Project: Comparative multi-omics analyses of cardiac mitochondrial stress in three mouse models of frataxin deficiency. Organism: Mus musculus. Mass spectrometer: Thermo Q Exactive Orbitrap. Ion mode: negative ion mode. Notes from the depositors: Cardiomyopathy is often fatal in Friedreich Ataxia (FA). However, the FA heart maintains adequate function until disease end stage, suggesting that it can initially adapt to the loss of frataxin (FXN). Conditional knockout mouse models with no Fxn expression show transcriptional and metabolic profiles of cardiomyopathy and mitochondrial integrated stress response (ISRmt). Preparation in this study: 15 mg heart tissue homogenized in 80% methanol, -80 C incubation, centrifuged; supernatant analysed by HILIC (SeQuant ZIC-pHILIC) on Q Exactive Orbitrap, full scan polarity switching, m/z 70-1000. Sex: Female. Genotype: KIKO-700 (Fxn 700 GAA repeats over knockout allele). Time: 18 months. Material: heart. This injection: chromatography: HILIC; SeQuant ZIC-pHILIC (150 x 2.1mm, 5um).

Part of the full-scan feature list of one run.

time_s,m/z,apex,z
366,303.083,1.0e6,1
366,325.065,2.7e5,1
367,279.039,2.9e6,1
367,306.058,2.2e6,1
370,88.004,9.4e5,-
370,121.999,1.8e5,-
372,287.161,8.0e5,1
375,151.061,2.6e5,1
375,212.002,1.8e5,1
380,89.024,1.2e6,-
380,117.056,3.5e5,1
381,220.009,3.9e5,-
381,192.990,2.7e5,1
384,135.031,1.2e7,1
384,171.008,1.9e5,-
384,136.028,1.7e5,-
385,293.052,6.4e5,1
386,217.034,3.9e5,1
386,122.025,1.9e5,-
391,151.015,2.1e6,-
391,136.999,3.6e5,1
393,89.024,1.2e6,-
393,208.986,2.6e5,1
393,96.970,2.4e5,-
393,134.895,2.0e5,-
396,299.006,1.7e5,1
402,253.093,5.4e5,1
405,146.966,5.8e5,-
405,115.040,2.3e5,-
408,164.072,4.8e6,1
418,202.108,2.8e5,1
419,158.118,5.0e5,1
419,262.129,2.0e5,1
421,130.087,1.2e7,1
421,131.090,7.8e5,1
422,180.033,3.1e5,1
422,132.012,1.7e5,-
422,155.001,1.7e5,-
423,130.051,1.8e5,1
426,122.025,2.0e5,-
427,89.024,1.3e6,-
428,75.009,4.7e5,1
433,437.214,7.9e5,1
433,75.009,4.6e5,-
433,268.070,2.0e5,-
434,267.073,1.7e7,1
434,218.103,9.7e6,1
434,89.024,1.4e6,-
434,535.154,1.0e6,1
434,116.035,5.0e5,-
434,303.050,4.4e5,1
434,486.184,3.7e5,1
434,254.080,2.8e5,1
434,122.025,1.9e5,1
435,281.099,6.5e5,1
435,309.112,5.0e5,1
437,330.069,4.4e5,1
437,557.135,3.1e5,1
442,349.076,3.4e5,-
442,130.051,2.3e5,1
453,166.018,6.0e5,1
454,233.030,2.6e5,1
454,299.006,2.0e5,1
456,174.992,1.7e5,-
457,103.040,2.8e6,-
457,122.025,1.9e5,-
461,103.040,8.3e6,-
462,208.986,3.2e5,-
463,242.078,4.4e5,1
463,181.050,2.2e5,1
465,89.024,1.4e6,-
466,103.040,9.7e6,1
466,223.082,1.5e6,1
466,117.019,1.2e6,-
466,203.082,1.2e6,1
466,129.019,6.6e5,-
466,146.966,2.5e5,-
466,127.015,2.3e5,-
467,226.996,1.3e6,1
467,104.043,4.6e5,1
467,173.009,2.8e5,-
467,285.094,2.5e5,1
467,199.038,2.4e5,1
467,163.061,2.2e5,-
467,258.075,2.1e5,1
467,226.012,2.0e5,1
469,148.044,1.6e6,1
469,222.098,2.1e5,1
470,178.018,1.2e6,1
470,142.998,1.9e5,-
471,89.024,2.3e6,-
474,155.002,1.7e5,-
479,89.024,9.7e7,-
481,75.009,5.4e5,-
483,247.013,4.5e5,1
484,89.048,3.5e5,-
485,201.038,1.1e6,1
485,89.021,6.8e5,1
485,277.024,3.4e5,1
485,231.036,2.6e5,-
485,307.034,2.3e5,1
485,89.032,2.2e5,-
485,89.014,1.8e5,-
485,291.057,1.6e5,1
486,117.019,1.2e6,-
486,130.087,6.8e5,-
486,261.046,2.4e5,-
488,89.024,2.6e8,1
488,187.042,6.6e6,1
488,186.045,1.7e6,-
488,171.027,7.8e5,-
488,179.056,6.8e5,1
488,221.012,3.2e5,-
488,125.001,2.5e5,-
488,71.014,2.1e5,-
490,87.009,7.8e5,-
491,89.024,2.4e8,1
491,122.025,2.1e5,-
494,89.030,3.1e5,-
497,109.004,3.4e6,-
497,182.049,2.0e5,-
499,165.077,4.8e5,1
499,155.001,1.6e5,-
500,151.026,3.2e5,-
500,173.009,2.8e5,-
501,89.003,3.3e5,-
501,89.047,3.0e5,-
501,142.998,2.0e5,-
502,116.072,4.9e6,1
502,130.087,5.9e5,-
505,89.024,1.0e8,1
505,282.084,5.5e5,1
507,114.056,1.7e6,1
507,112.051,1.4e6,-
507,254.015,1.3e6,1
507,236.004,5.5e5,-
509,109.004,3.3e6,-
509,141.017,2.9e6,-
509,151.015,1.3e6,-
510,146.966,6.9e5,-
511,152.002,1.6e5,-
512,151.061,3.0e5,1
514,222.134,4.0e5,-
514,101.024,3.7e5,-
515,151.026,5.1e6,1
515,287.161,4.7e5,1
515,214.022,4.4e5,1
515,89.047,1.7e5,-
517,89.024,4.6e7,1
526,109.004,3.5e6,-
526,155.001,1.8e5,-
528,89.024,3.3e7,-
528,87.009,5.1e5,-
530,92.975,2.5e5,-
530,381.224,1.7e5,1
531,220.119,5.2e6,1
531,146.082,2.3e6,1
531,218.139,2.8e5,1
531,196.074,2.0e5,1
532,142.998,2.2e5,1
533,208.986,2.7e5,1
534,144.030,2.0e5,-
536,146.046,7.2e5,1
537,222.134,9.7e5,1
537,199.072,2.6e5,1
539,141.017,3.0e6,1
539,180.067,1.4e6,1
541,89.024,2.4e7,-
542,217.003,2.3e6,1
542,201.025,1.4e6,-
543,180.087,5.3e6,1
543,226.996,8.6e5,-
543,228.993,2.6e5,1
544,254.015,4.8e5,1
544,96.970,2.5e5,-
544,203.023,2.0e5,-
544,174.992,1.8e5,-
547,299.006,2.7e5,1
547,89.022,1.6e5,-
548,102.020,7.0e5,1
548,146.966,3.4e5,-
549,124.991,2.8e6,1
549,189.040,1.4e6,1
553,126.905,3.0e5,-
559,75.009,8.3e5,1
561,157.036,1.1e6,-
565,181.072,4.7e5,1
565,217.048,2.8e5,1
572,122.025,2.0e5,-
574,181.029,4.3e5,1
578,195.044,1.9e5,-
579,784.148,1.9e5,1
583,89.024,1.3e7,-
583,215.033,5.0e5,1
583,252.066,2.0e5,1
584,242.052,1.9e5,1
585,88.040,1.9e6,-
585,208.082,2.5e5,-
587,179.056,3.9e5,-
587,155.002,2.5e5,-
587,215.040,1.7e5,-
588,283.113,7.9e5,1
590,316.116,1.1e6,1
590,105.019,8.5e5,1
590,130.051,7.5e5,1
590,242.080,2.6e5,1
593,131.059,4.4e5,-
593,212.065,3.1e5,-
594,88.040,2.6e7,1
594,387.165,4.9e5,1
594,310.125,2.7e5,-
594,302.055,1.9e5,-
594,209.030,1.7e5,-
595,130.052,7.3e5,1
595,130.067,2.9e5,-
595,130.057,2.8e5,-
595,139.984,2.7e5,-
596,131.065,2.0e6,1
596,392.201,9.2e5,1
596,147.030,5.6e5,-
596,107.996,2.1e5,-
598,130.062,4.3e7,1
598,261.131,2.5e6,1
598,654.339,3.7e5,1
598,785.408,2.6e5,-
598,523.270,2.1e5,1
599,131.059,5.1e5,1
599,166.039,3.4e5,1
599,119.054,1.7e5,-
600,88.040,3.1e7,1
600,112.999,3.6e5,-
600,130.057,3.3e5,-
600,130.066,2.6e5,-
602,135.030,1.2e6,-
605,125.018,6.1e5,1
605,101.024,4.3e5,-
605,88.043,2.0e5,-
606,112.052,1.9e7,1
606,154.062,1.2e7,1
606,118.051,1.1e7,1
606,298.114,4.6e5,1
606,228.081,3.1e5,1
606,334.125,2.6e5,1
607,117.019,1.4e6,-
607,103.040,4.8e5,-
607,122.025,2.3e5,-
607,113.049,2.2e5,-
607,124.040,1.9e5,-
609,126.031,9.3e5,-
609,87.009,4.6e5,-
609,130.087,4.2e5,-
610,110.036,4.1e5,-
610,116.072,4.1e5,-
610,307.113,1.8e5,1
611,129.019,8.7e5,-
611,287.052,2.0e5,-
612,89.024,9.5e6,1
613,88.040,1.4e7,-
613,245.043,5.0e6,1
613,215.033,5.6e5,1
613,155.002,3.0e5,-
613,122.976,1.7e5,-
615,124.007,1.7e6,-
615,141.017,1.6e6,-
615,226.996,2.1e5,-
615,105.960,1.7e5,-
617,271.004,6.5e5,-
617,165.040,3.2e5,1
618,135.030,4.1e6,1
618,167.021,1.4e6,1
618,108.012,7.6e5,1
620,292.036,8.0e5,1
622,130.087,4.6e5,-
622,123.970,4.5e5,-
622,87.009,4.4e5,-
623,79.957,1.1e6,-
627,124.011,2.8e6,-
627,99.009,2.3e5,-
628,88.004,1.1e6,-
628,129.019,7.1e5,-
628,206.010,2.7e5,-
628,811.587,2.1e5,-
629,124.007,3.4e8,1
629,249.022,4.1e7,1
629,499.051,5.7e6,1
629,624.065,2.0e6,1
629,749.079,1.3e6,1
629,125.004,1.2e6,-
629,874.093,1.0e6,1
629,103.040,4.5e5,-
629,374.036,4.1e5,1
629,106.981,1.6e5,-
630,125.006,2.5e6,-
630,79.957,1.8e6,-
630,88.040,1.7e6,1
630,999.107,4.7e5,-
630,936.601,2.1e5,1
631,89.024,7.6e6,-
631,124.001,8.8e5,-
631,270.076,7.6e5,1
631,124.016,4.5e5,-
631,250.020,3.3e5,-
631,124.019,3.3e5,-
631,403.555,1.7e5,2
631,252.021,1.7e5,-
632,124.042,5.4e5,-
632,123.992,2.5e5,-
632,124.024,2.3e5,-
632,123.994,2.3e5,-
632,98.025,1.9e5,-
634,145.062,5.3e7,1
634,125.013,3.0e5,-
635,146.065,3.0e6,1
635,127.051,1.7e6,1
635,116.035,5.3e5,-
635,127.015,3.1e5,-
635,125.035,2.2e5,-
636,146.059,4.0e5,-
638,129.039,4.4e5,-
638,145.068,2.7e5,-
640,88.040,1.1e6,1
640,123.972,2.3e5,-
641,89.024,7.7e6,-
641,126.031,7.0e5,-
641,122.025,2.7e5,-
643,74.025,1.4e6,-
643,468.139,3.1e5,1
644,130.087,3.9e5,-
644,119.976,3.2e5,-
646,134.895,9.7e5,-
646,75.009,7.0e5,-
646,135.971,3.3e5,-
646,181.038,2.7e5,-
646,308.099,1.8e5,-
647,89.024,7.8e6,-
647,88.004,1.1e6,-
647,173.009,8.0e5,-
647,135.030,7.3e5,1
647,103.040,4.1e5,1
647,99.009,2.4e5,-
647,133.014,2.2e5,-
647,181.966,1.9e5,-
648,379.101,9.6e5,1
648,787.115,4.1e5,1
649,131.046,8.2e6,1
649,662.101,2.0e6,1
649,540.053,1.0e6,1
649,179.056,7.3e5,1
649,113.036,7.2e5,1
651,698.078,1.3e6,1
651,576.030,4.6e5,1
651,166.029,3.0e5,-
651,167.023,2.0e5,-
652,209.030,2.5e5,-
652,720.060,1.7e5,1
653,74.025,4.8e6,1
653,195.051,2.5e6,1
653,129.019,1.6e6,-
653,208.934,1.1e6,-
653,210.931,4.6e5,-
653,146.046,2.3e5,-
654,165.040,2.6e6,1
654,154.062,4.7e5,1
654,225.099,4.6e5,-
654,318.076,3.7e5,1
654,112.999,3.4e5,-
654,130.957,2.8e5,-
654,152.872,1.7e5,-
654,275.054,1.6e5,-
655,104.035,3.6e6,1
655,214.049,1.9e6,1
655,377.085,9.9e5,1
655,87.009,5.4e5,-
655,92.928,1.8e5,-
657,74.025,4.2e6,-
657,96.970,2.1e6,1
657,80.917,4.1e5,-
657,78.919,3.8e5,-
658,174.088,2.0e6,1
658,191.020,1.6e6,-
658,147.030,1.2e6,-
658,226.996,7.9e5,1
658,145.014,5.4e5,1
658,210.065,3.4e5,-
658,136.891,3.0e5,-
658,105.019,2.7e5,-
658,305.045,2.2e5,1
658,161.009,1.9e5,-
658,137.986,1.7e5,-
659,424.033,4.1e5,1
659,471.070,3.0e5,1
659,254.015,1.7e5,-
660,360.087,3.0e5,1
660,404.014,2.8e5,1
662,425.982,1.9e5,-
662,427.979,1.8e5,1
664,664.117,5.4e6,1
664,693.118,3.9e6,1
664,538.083,3.1e5,1
664,73.794,2.3e5,-
